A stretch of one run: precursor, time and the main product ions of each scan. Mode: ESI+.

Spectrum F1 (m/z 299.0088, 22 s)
{"peakList": [[135.0024, 999], [217.0069, 65], [217.0812, 535], [299.0089, 622]]}

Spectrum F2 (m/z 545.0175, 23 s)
{"peakList": [[135.0016, 338], [186.9939, 64], [217.0799, 250], [268.9976, 90], [299.0084, 999], [299.0865, 95], [381.0886, 234], [463.0056, 153], [463.0232, 75], [545.0186, 958]]}

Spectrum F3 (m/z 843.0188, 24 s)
{"peakList": [[268.9840, 236], [432.9874, 399], [453.2156, 408], [679.0106, 250], [679.0859, 999], [739.1570, 261], [781.1149, 402], [782.9979, 402], [783.2050, 268], [794.9424, 405]]}

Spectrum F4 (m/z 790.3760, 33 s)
{"peakList": [[105.0712, 53], [267.1231, 54], [387.1802, 999], [404.2051, 550], [790.3759, 254]]}

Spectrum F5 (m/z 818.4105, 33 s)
{"peakList": [[119.0861, 113], [281.1370, 70], [387.1798, 291], [404.2055, 162], [415.2103, 999], [432.2368, 463], [818.4062, 243]]}

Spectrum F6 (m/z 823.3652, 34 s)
{"peakList": [[409.1614, 258], [437.1931, 999], [823.3630, 285]]}

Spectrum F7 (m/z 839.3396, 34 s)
{"peakList": [[425.1338, 329], [437.1927, 54], [453.1656, 999], [839.3346, 221]]}

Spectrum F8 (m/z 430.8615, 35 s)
{"peakList": [[105.0688, 59], [119.0853, 141], [120.0926, 49], [133.0651, 976], [135.0811, 44], [151.0752, 67], [279.1236, 284], [297.1314, 999], [414.1953, 159], [415.2147, 146]]}

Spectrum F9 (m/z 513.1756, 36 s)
{"peakList": [[99.0930, 49], [124.9908, 34], [185.0132, 34], [233.0445, 21], [259.0652, 39], [277.0730, 22], [319.0851, 17], [379.1098, 25], [453.1576, 279], [513.1771, 999]]}

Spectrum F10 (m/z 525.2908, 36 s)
{"peakList": [[111.0933, 999], [415.2125, 229], [437.1782, 56], [507.3039, 40], [525.2896, 659]]}

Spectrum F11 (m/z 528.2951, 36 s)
{"peakList": [[114.0929, 90], [119.0867, 402], [133.0879, 72], [135.0795, 83], [327.2023, 228], [415.2112, 962], [468.1344, 134], [493.3763, 111], [511.3754, 130], [528.2961, 999]]}

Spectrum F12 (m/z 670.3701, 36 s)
{"peakList": [[119.0855, 94], [167.0851, 763], [238.2148, 103], [256.1680, 999], [256.2288, 210], [281.1307, 54], [415.2097, 559], [432.2335, 292], [438.1930, 131], [670.3755, 175]]}

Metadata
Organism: Homo sapiens
Clinical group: healthy control
Treatment: peak exercise
Material: plasma
Method: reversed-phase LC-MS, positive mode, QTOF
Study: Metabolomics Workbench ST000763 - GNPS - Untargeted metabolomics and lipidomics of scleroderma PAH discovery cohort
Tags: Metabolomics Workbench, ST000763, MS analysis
